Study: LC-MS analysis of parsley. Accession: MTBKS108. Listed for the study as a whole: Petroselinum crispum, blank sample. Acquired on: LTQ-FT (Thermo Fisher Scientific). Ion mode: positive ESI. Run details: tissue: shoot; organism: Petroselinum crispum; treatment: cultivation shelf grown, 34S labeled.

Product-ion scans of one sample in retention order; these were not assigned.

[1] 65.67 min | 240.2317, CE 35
{"mass": [71.032, 78.976, 81.009, 82.962, 84.983, 95.014, 97.081, 109.008, 123.057, 163.178, 165.130, 180.213, 183.069, 183.940, 212.213, 222.040],
 "y": [3, 1, 20, 19, 6, 74, 9, 86, 14, 1, 12, 1, 100, 2, 10, 3]}

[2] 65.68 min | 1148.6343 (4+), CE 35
{"mass": [578.296, 686.535, 771.149, 912.714, 961.792, 967.722, 1033.685, 1112.002, 1131.780, 1255.886, 1334.560, 1357.538, 1370.767, 1420.011, 1423.438, 1471.816, 1525.749, 1639.457],
 "y": [19, 40, 16, 40, 100, 30, 21, 20, 18, 27, 93, 42, 25, 54, 36, 24, 30, 48]}

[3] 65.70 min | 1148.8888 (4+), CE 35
{"mass": [687.499, 740.454, 770.857, 827.018, 858.866, 876.752, 903.531, 905.415, 926.072, 953.327, 1045.334, 1122.012, 1334.684, 1335.500, 1370.995, 1420.430, 1469.982, 1610.268],
 "y": [21, 9, 13, 21, 16, 17, 11, 16, 32, 10, 13, 11, 20, 100, 34, 22, 32, 10]}

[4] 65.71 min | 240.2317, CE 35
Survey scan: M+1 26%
{"mass": [71.034, 78.974, 81.020, 83.041, 85.035, 93.034, 94.978, 97.020, 98.927, 109.017, 123.085, 165.163, 182.979, 183.892, 199.124, 212.225, 218.927, 222.042],
 "y": [3, 2, 16, 20, 8, 2, 76, 8, 3, 99, 19, 14, 100, 1, 2, 8, 1, 5]}

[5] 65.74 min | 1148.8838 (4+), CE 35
{"mass": [597.155, 687.420, 753.442, 813.032, 820.034, 827.029, 912.603, 917.152, 926.005, 961.629, 1126.875, 1250.251, 1335.274, 1370.863, 1419.908, 1420.619, 1469.883, 1526.465],
 "y": [9, 9, 7, 8, 10, 41, 9, 10, 10, 65, 10, 9, 100, 29, 7, 8, 25, 9]}

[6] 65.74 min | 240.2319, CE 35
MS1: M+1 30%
{"mass": [71.053, 79.011, 81.024, 82.969, 85.029, 95.037, 96.991, 98.942, 109.069, 123.108, 165.130, 172.139, 183.007, 195.136, 196.135, 198.792, 212.215, 222.182],
 "y": [4, 4, 18, 18, 8, 77, 7, 2, 94, 26, 13, 2, 100, 1, 2, 2, 7, 4]}

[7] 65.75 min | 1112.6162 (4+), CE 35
{"mass": [525.513, 592.135, 674.042, 696.443, 704.993, 784.499, 859.541, 947.490, 989.787, 1013.473, 1017.822, 1081.083, 1130.786, 1354.243, 1364.988, 1408.931, 1519.386, 1632.689],
 "y": [3, 13, 4, 8, 31, 3, 9, 5, 6, 15, 4, 11, 5, 5, 10, 17, 100, 8]}

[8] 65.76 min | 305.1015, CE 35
{"mass": [203.021, 287.153],
 "y": [100, 2]}

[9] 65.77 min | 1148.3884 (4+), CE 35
{"mass": [770.621, 827.471, 876.450, 877.211, 912.066, 926.146, 961.621, 962.263, 1045.851, 1251.897, 1335.598, 1371.277, 1420.212, 1421.049, 1470.295, 1526.443, 1583.043, 1609.951],
 "y": [15, 9, 21, 10, 7, 28, 19, 19, 5, 5, 100, 38, 16, 20, 27, 15, 6, 7]}

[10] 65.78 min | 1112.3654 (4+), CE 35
{"mass": [426.620, 592.089, 639.578, 648.384, 705.006, 705.723, 737.493, 738.123, 797.536, 901.007, 1013.317, 1093.426, 1188.893, 1224.110, 1353.806, 1518.487, 1519.567, 1576.155],
 "y": [6, 25, 9, 7, 40, 6, 5, 7, 8, 13, 9, 7, 6, 8, 8, 34, 100, 20]}

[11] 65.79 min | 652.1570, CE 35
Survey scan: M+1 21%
{"mass": [271.076, 272.099, 313.250, 403.241, 433.079, 434.161, 475.159, 501.168, 519.172, 520.229, 565.206, 566.118, 633.184],
 "y": [100, 17, 2, 3, 4, 1, 3, 1, 63, 14, 6, 3, 2]}

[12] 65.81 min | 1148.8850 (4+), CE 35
{"mass": [770.499, 783.614, 827.335, 876.440, 926.073, 961.486, 1125.833, 1131.667, 1335.306, 1370.826, 1420.057, 1421.458, 1469.879, 1525.981, 1526.761, 1583.101, 1584.046, 1609.585],
 "y": [11, 7, 29, 31, 14, 27, 8, 9, 100, 32, 29, 6, 23, 8, 7, 6, 7, 13]}

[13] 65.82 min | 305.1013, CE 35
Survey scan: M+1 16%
{"mass": [203.000, 287.256],
 "y": [100, 3]}

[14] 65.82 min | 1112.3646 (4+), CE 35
{"mass": [498.175, 648.252, 705.020, 777.501, 781.294, 892.596, 988.714, 997.720, 1013.243, 1021.898, 1094.413, 1097.521, 1364.489, 1365.227, 1379.734, 1408.732, 1518.817, 1519.588],
 "y": [11, 12, 34, 12, 13, 8, 15, 9, 28, 8, 8, 16, 8, 12, 13, 14, 27, 100]}

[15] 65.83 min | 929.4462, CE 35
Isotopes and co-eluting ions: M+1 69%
{"mass": [644.520, 645.412, 660.627, 677.948, 678.575, 732.806, 749.570, 765.726, 766.569, 767.465, 791.539, 809.569, 845.199, 857.438, 875.447, 893.622, 910.867, 911.687],
 "y": [8, 2, 1, 1, 12, 2, 9, 2, 9, 100, 2, 3, 1, 2, 6, 7, 1, 2]}

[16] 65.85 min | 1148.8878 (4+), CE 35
{"mass": [520.471, 687.253, 819.958, 827.364, 876.583, 926.078, 961.589, 995.947, 1334.536, 1335.425, 1336.094, 1350.276, 1370.335, 1370.980, 1420.486, 1470.071, 1526.418, 1582.978],
 "y": [8, 9, 7, 26, 14, 30, 44, 8, 8, 100, 9, 8, 15, 14, 29, 8, 18, 18]}

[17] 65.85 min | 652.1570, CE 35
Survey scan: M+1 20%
{"mass": [271.089, 272.145, 313.115, 403.139, 433.193, 475.173, 501.135, 519.155, 520.233, 565.098, 566.120, 633.306, 634.355],
 "y": [100, 14, 1, 3, 4, 3, 1, 60, 15, 6, 1, 2, 2]}

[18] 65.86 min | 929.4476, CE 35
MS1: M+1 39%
{"mass": [644.342, 678.519, 686.579, 731.727, 732.738, 749.572, 758.643, 766.973, 767.581, 773.591, 791.597, 809.560, 857.450, 875.509, 890.892, 893.192, 910.488, 911.410],
 "y": [6, 20, 2, 1, 2, 16, 2, 23, 100, 2, 3, 3, 3, 6, 2, 5, 2, 4]}

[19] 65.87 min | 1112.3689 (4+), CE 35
{"mass": [583.260, 591.139, 591.790, 648.448, 690.898, 705.062, 859.483, 875.849, 886.183, 989.343, 1014.422, 1084.815, 1094.108, 1178.915, 1364.739, 1409.832, 1511.226, 1519.542],
 "y": [5, 4, 5, 11, 4, 27, 6, 6, 5, 7, 4, 6, 9, 9, 24, 6, 6, 100]}

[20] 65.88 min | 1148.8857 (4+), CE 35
{"mass": [763.536, 770.480, 827.123, 870.346, 876.693, 893.828, 905.177, 926.147, 961.535, 1129.864, 1335.177, 1336.133, 1370.972, 1420.466, 1469.158, 1470.121, 1526.418, 1673.824],
 "y": [13, 15, 9, 12, 15, 9, 22, 31, 21, 8, 100, 8, 42, 43, 7, 15, 20, 7]}

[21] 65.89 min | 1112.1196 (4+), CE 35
{"mass": [556.522, 592.638, 696.522, 705.065, 859.789, 989.659, 1013.201, 1029.598, 1049.367, 1094.763, 1292.523, 1364.717, 1381.162, 1408.935, 1486.501, 1518.341, 1519.281, 1718.682],
 "y": [5, 10, 14, 32, 10, 11, 29, 9, 6, 8, 9, 20, 6, 18, 8, 16, 100, 9]}

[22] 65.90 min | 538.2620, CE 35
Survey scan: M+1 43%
{"mass": [233.240, 251.174, 269.155, 328.322, 356.262, 372.362, 374.251, 392.375, 492.323, 506.217, 520.285, 521.335],
 "y": [1, 2, 2, 2, 9, 1, 100, 4, 2, 1, 4, 1]}

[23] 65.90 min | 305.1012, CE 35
{"mass": [203.028, 287.199],
 "y": [100, 2]}

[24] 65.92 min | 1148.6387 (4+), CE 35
{"mass": [439.491, 714.038, 811.557, 817.993, 820.567, 827.031, 905.476, 953.078, 961.677, 1129.601, 1130.417, 1167.798, 1334.751, 1369.925, 1419.504, 1469.449, 1470.078, 1526.370],
 "y": [13, 18, 32, 39, 17, 24, 22, 12, 18, 14, 18, 13, 100, 30, 46, 17, 13, 26]}

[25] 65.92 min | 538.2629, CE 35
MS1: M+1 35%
{"mass": [215.215, 251.157, 269.333, 285.283, 328.259, 356.322, 372.228, 374.264, 392.313, 520.286],
 "y": [1, 1, 1, 1, 2, 9, 2, 100, 4, 4]}

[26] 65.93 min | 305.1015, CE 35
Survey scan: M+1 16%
{"mass": [202.960, 287.273],
 "y": [100, 3]}

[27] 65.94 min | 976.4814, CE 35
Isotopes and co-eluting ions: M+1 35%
{"mass": [487.326, 564.264, 649.382, 666.498, 667.570, 684.909, 685.527, 726.304, 739.567, 778.425, 796.526, 813.753, 814.411, 829.353, 847.436, 901.703, 920.795, 958.411],
 "y": [3, 2, 6, 4, 58, 4, 14, 3, 4, 3, 18, 13, 100, 10, 9, 3, 2, 14]}

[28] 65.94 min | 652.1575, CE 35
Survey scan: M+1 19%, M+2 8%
{"mass": [271.072, 272.074, 313.077, 403.217, 433.232, 434.153, 475.183, 501.238, 519.180, 520.205, 565.052, 566.103, 633.303, 634.386],
 "y": [100, 15, 1, 3, 6, 1, 4, 1, 62, 15, 7, 1, 3, 1]}

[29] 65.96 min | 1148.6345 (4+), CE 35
{"mass": [713.920, 761.913, 826.710, 827.408, 876.433, 877.070, 917.544, 926.089, 961.501, 962.168, 1335.664, 1357.811, 1371.025, 1420.308, 1421.104, 1469.993, 1526.885, 1609.557],
 "y": [10, 9, 12, 7, 15, 12, 8, 23, 21, 8, 100, 8, 50, 25, 15, 12, 22, 8]}

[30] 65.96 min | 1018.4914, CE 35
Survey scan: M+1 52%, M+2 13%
{"mass": [310.164, 461.360, 529.396, 691.365, 709.470, 727.260, 820.447, 837.899, 838.538, 839.864, 855.783, 856.491, 871.584, 889.399, 943.620, 981.925, 999.659, 1000.509],
 "y": [59, 8, 9, 15, 15, 12, 10, 9, 38, 10, 15, 100, 9, 31, 11, 8, 12, 39]}

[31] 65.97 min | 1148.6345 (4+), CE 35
{"mass": [696.124, 826.978, 827.588, 878.287, 882.513, 926.083, 1027.660, 1031.073, 1050.668, 1062.234, 1077.395, 1102.465, 1128.280, 1334.401, 1335.260, 1370.566, 1419.676, 1526.018],
 "y": [52, 48, 21, 12, 27, 33, 19, 15, 31, 15, 11, 74, 13, 100, 36, 51, 11, 25]}

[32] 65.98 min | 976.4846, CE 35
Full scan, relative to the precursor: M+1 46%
{"mass": [649.516, 666.362, 667.571, 684.851, 685.554, 721.657, 727.377, 733.351, 739.495, 778.618, 796.332, 813.662, 814.454, 829.286, 847.316, 856.475, 901.594, 958.523],
 "y": [6, 4, 46, 4, 16, 1, 1, 2, 5, 3, 8, 11, 100, 9, 7, 2, 4, 5]}

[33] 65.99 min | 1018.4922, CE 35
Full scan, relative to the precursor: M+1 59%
{"mass": [310.121, 461.483, 511.524, 529.446, 673.401, 691.579, 727.229, 803.804, 820.624, 838.180, 838.785, 856.413, 871.498, 889.308, 971.885, 982.458, 999.800, 1000.634],
 "y": [58, 6, 10, 12, 8, 11, 16, 7, 10, 29, 14, 100, 7, 19, 10, 11, 10, 41]}

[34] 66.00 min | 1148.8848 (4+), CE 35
{"mass": [687.474, 770.448, 818.256, 820.117, 827.004, 869.777, 876.621, 926.103, 961.769, 1130.306, 1251.905, 1334.937, 1335.595, 1371.061, 1420.528, 1469.937, 1609.957, 1674.985],
 "y": [31, 14, 18, 15, 57, 14, 49, 35, 40, 14, 24, 79, 100, 85, 18, 32, 32, 16]}

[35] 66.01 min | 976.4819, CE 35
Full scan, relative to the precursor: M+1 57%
{"mass": [582.460, 649.352, 666.467, 667.456, 684.847, 685.501, 721.520, 726.588, 739.495, 744.401, 778.615, 796.488, 813.979, 814.610, 829.426, 847.509, 901.465, 958.491],
 "y": [2, 4, 5, 57, 6, 26, 2, 5, 3, 3, 5, 15, 24, 100, 13, 14, 2, 8]}

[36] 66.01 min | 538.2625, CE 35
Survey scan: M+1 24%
{"mass": [233.205, 251.273, 269.206, 328.195, 356.323, 374.317, 392.248, 520.176, 528.799],
 "y": [1, 1, 2, 2, 10, 100, 3, 5, 1]}

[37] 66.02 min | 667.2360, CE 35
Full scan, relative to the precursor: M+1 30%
{"mass": [287.242, 311.337, 323.141, 428.468, 436.220, 471.441, 505.264, 515.471, 535.287, 550.108, 607.046, 609.965, 621.111, 623.102, 644.891, 648.482, 649.274, 657.848],
 "y": [22, 16, 34, 15, 32, 15, 96, 20, 44, 16, 23, 14, 25, 32, 25, 71, 100, 39]}

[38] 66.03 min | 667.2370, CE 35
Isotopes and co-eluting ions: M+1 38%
{"mass": [204.229, 287.102, 323.060, 435.371, 455.098, 505.144, 509.376, 516.836, 535.355, 536.931, 573.145, 591.326, 621.301, 634.789, 642.927, 649.338, 650.848, 657.451],
 "y": [24, 29, 19, 20, 20, 100, 20, 18, 48, 18, 33, 20, 15, 18, 49, 29, 25, 35]}

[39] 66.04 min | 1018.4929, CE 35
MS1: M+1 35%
{"mass": [307.355, 310.085, 461.411, 529.438, 665.395, 691.439, 709.547, 727.325, 838.502, 850.927, 854.816, 855.884, 856.600, 871.515, 878.972, 889.334, 943.671, 1000.430],
 "y": [14, 69, 14, 9, 10, 15, 22, 24, 55, 9, 13, 20, 100, 10, 9, 29, 10, 52]}

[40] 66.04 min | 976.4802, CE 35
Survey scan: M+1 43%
{"mass": [487.443, 649.034, 649.888, 666.946, 667.605, 685.455, 733.518, 739.608, 778.416, 796.487, 813.732, 814.523, 828.265, 829.482, 847.500, 892.298, 901.565, 958.521],
 "y": [3, 2, 1, 9, 42, 24, 1, 3, 2, 9, 15, 100, 2, 6, 10, 2, 4, 7]}

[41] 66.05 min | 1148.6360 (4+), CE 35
{"mass": [535.234, 649.664, 761.930, 770.097, 827.290, 863.037, 869.822, 876.735, 952.594, 961.732, 1029.598, 1094.990, 1130.494, 1334.613, 1370.394, 1419.635, 1420.977, 1582.288],
 "y": [42, 25, 19, 18, 34, 30, 30, 32, 19, 19, 47, 21, 31, 100, 48, 41, 17, 19]}

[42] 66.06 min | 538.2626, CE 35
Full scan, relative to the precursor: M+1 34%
{"mass": [215.213, 269.240, 328.319, 356.240, 374.286, 392.360, 492.309, 519.681, 520.385],
 "y": [1, 2, 2, 10, 100, 4, 1, 2, 4]}

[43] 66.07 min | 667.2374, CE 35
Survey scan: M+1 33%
{"mass": [210.771, 287.153, 323.114, 325.227, 455.364, 503.429, 505.067, 529.253, 535.317, 561.183, 585.178, 607.550, 618.478, 630.984, 637.011, 648.353, 649.223, 657.815],
 "y": [12, 44, 26, 25, 22, 17, 100, 18, 17, 17, 13, 32, 15, 37, 17, 31, 59, 15]}

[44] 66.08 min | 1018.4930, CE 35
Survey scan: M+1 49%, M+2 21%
{"mass": [310.207, 461.389, 529.406, 665.453, 691.588, 709.501, 727.373, 820.534, 837.454, 838.454, 856.333, 879.513, 889.314, 932.617, 943.203, 971.008, 982.454, 1000.377],
 "y": [47, 14, 13, 7, 8, 12, 16, 9, 5, 27, 100, 5, 19, 6, 5, 11, 17, 34]}

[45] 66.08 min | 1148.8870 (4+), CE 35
{"mass": [791.731, 827.228, 862.478, 876.599, 905.112, 925.841, 926.722, 952.512, 961.552, 1122.426, 1129.470, 1335.462, 1336.503, 1369.950, 1370.953, 1420.443, 1470.066, 1526.274],
 "y": [14, 29, 9, 17, 25, 13, 18, 9, 44, 24, 11, 100, 9, 12, 22, 45, 16, 17]}

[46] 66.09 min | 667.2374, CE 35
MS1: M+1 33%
{"mass": [346.331, 373.103, 405.279, 416.169, 505.011, 506.097, 534.149, 559.355, 578.974, 591.636, 597.561, 607.383, 631.371, 635.500, 638.879, 649.617, 650.311, 658.717],
 "y": [18, 15, 15, 21, 43, 44, 17, 19, 15, 18, 26, 39, 18, 22, 16, 100, 54, 23]}

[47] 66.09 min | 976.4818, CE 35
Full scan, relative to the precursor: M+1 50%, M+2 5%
{"mass": [649.548, 665.526, 667.388, 668.385, 684.826, 685.582, 733.400, 739.537, 778.458, 796.521, 812.384, 813.688, 814.542, 829.480, 847.500, 901.667, 957.411, 958.521],
 "y": [2, 1, 36, 2, 7, 23, 1, 6, 3, 11, 2, 13, 100, 4, 15, 3, 1, 3]}

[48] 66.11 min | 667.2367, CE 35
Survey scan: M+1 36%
{"mass": [287.116, 348.973, 423.277, 435.388, 440.527, 455.223, 496.332, 505.102, 507.681, 517.047, 521.285, 617.270, 621.123, 631.491, 642.003, 648.330, 649.317, 657.801],
 "y": [35, 13, 15, 16, 11, 10, 13, 100, 10, 11, 10, 14, 12, 13, 12, 59, 29, 16]}

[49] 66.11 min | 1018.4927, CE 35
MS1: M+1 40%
{"mass": [307.328, 310.114, 461.445, 529.582, 691.670, 709.504, 727.426, 802.564, 820.519, 838.500, 856.400, 871.614, 889.391, 943.691, 971.381, 982.467, 999.385, 1000.535],
 "y": [5, 43, 10, 7, 8, 12, 12, 5, 6, 33, 100, 7, 15, 5, 14, 10, 8, 45]}

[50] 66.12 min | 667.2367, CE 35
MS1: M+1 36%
{"mass": [224.919, 254.232, 323.279, 377.009, 419.446, 433.344, 458.541, 504.561, 505.303, 506.006, 522.637, 536.247, 563.580, 624.543, 631.118, 649.306, 650.450, 652.941],
 "y": [20, 15, 20, 17, 20, 18, 16, 38, 37, 59, 18, 17, 15, 16, 17, 100, 91, 45]}

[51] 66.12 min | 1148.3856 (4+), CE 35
{"mass": [703.548, 770.383, 794.619, 826.868, 862.510, 876.696, 903.577, 917.292, 926.010, 961.564, 1266.117, 1334.727, 1335.357, 1420.382, 1453.218, 1469.870, 1526.605, 1583.078],
 "y": [13, 31, 18, 24, 28, 62, 17, 13, 26, 15, 20, 47, 100, 99, 21, 47, 38, 13]}

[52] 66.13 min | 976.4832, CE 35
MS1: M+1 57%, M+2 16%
{"mass": [649.572, 667.472, 683.978, 685.432, 721.469, 733.420, 739.710, 796.521, 812.118, 814.398, 829.342, 847.444, 892.587, 901.626, 957.956, 958.796],
 "y": [2, 30, 1, 27, 2, 1, 5, 9, 2, 100, 6, 16, 1, 4, 2, 1]}

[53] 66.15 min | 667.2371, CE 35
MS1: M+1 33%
{"mass": [287.194, 321.163, 323.193, 355.234, 379.250, 445.326, 481.571, 505.210, 521.394, 532.430, 620.571, 621.338, 622.789, 630.461, 631.567, 643.550, 648.472, 649.390],
 "y": [23, 11, 16, 13, 13, 13, 9, 100, 8, 13, 17, 13, 8, 16, 16, 19, 25, 54]}

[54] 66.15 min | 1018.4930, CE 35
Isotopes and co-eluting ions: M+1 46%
{"mass": [310.095, 461.418, 691.597, 709.484, 727.152, 765.597, 781.544, 820.346, 838.515, 855.614, 856.341, 871.290, 879.699, 889.460, 943.544, 971.497, 999.709, 1000.539],
 "y": [48, 12, 6, 10, 21, 6, 7, 13, 38, 12, 100, 11, 8, 18, 8, 13, 11, 47]}

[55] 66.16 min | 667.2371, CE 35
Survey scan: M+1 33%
{"mass": [233.221, 287.183, 302.281, 321.355, 493.245, 505.151, 506.186, 535.550, 593.265, 607.324, 608.415, 615.069, 622.263, 623.584, 649.581, 650.440, 651.763, 658.488],
 "y": [19, 21, 23, 43, 21, 85, 31, 28, 31, 25, 35, 24, 36, 20, 47, 100, 28, 19]}

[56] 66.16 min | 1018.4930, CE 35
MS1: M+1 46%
{"mass": [310.131, 461.443, 529.537, 691.383, 709.482, 727.348, 728.476, 820.578, 838.462, 839.337, 856.347, 857.489, 889.333, 943.646, 982.467, 983.595, 1000.500, 1001.564],
 "y": [46, 9, 8, 7, 10, 20, 7, 9, 37, 13, 100, 32, 18, 14, 11, 5, 42, 12]}

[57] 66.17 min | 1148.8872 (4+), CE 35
{"mass": [770.410, 817.902, 826.984, 839.635, 860.974, 876.785, 926.111, 961.886, 1138.513, 1335.305, 1370.871, 1373.735, 1419.827, 1420.462, 1470.389, 1526.902, 1639.661, 1673.573],
 "y": [27, 12, 12, 10, 15, 30, 19, 25, 10, 100, 73, 9, 26, 45, 26, 9, 10, 9]}

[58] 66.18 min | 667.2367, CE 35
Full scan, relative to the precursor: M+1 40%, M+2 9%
{"mass": [287.274, 377.434, 394.983, 433.408, 451.480, 505.100, 535.152, 550.435, 581.593, 618.587, 620.287, 621.400, 622.445, 623.402, 627.014, 640.207, 648.727, 649.516],
 "y": [48, 26, 27, 30, 19, 100, 33, 26, 19, 19, 30, 44, 20, 22, 23, 18, 99, 80]}

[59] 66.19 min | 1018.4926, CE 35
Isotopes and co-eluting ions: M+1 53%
{"mass": [310.142, 461.382, 529.458, 709.570, 727.381, 820.402, 827.229, 838.416, 855.717, 856.477, 871.603, 878.996, 879.925, 889.287, 971.169, 982.594, 999.344, 1000.523],
 "y": [47, 10, 6, 8, 18, 15, 6, 43, 11, 100, 5, 7, 5, 20, 7, 9, 8, 35]}

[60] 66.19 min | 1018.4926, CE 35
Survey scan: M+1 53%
{"mass": [310.077, 311.092, 461.410, 472.269, 529.469, 709.403, 727.299, 820.458, 838.427, 839.347, 856.330, 857.442, 871.499, 889.295, 890.404, 982.401, 1000.447, 1001.344],
 "y": [56, 6, 8, 9, 9, 13, 24, 9, 26, 14, 100, 32, 8, 26, 10, 7, 43, 22]}
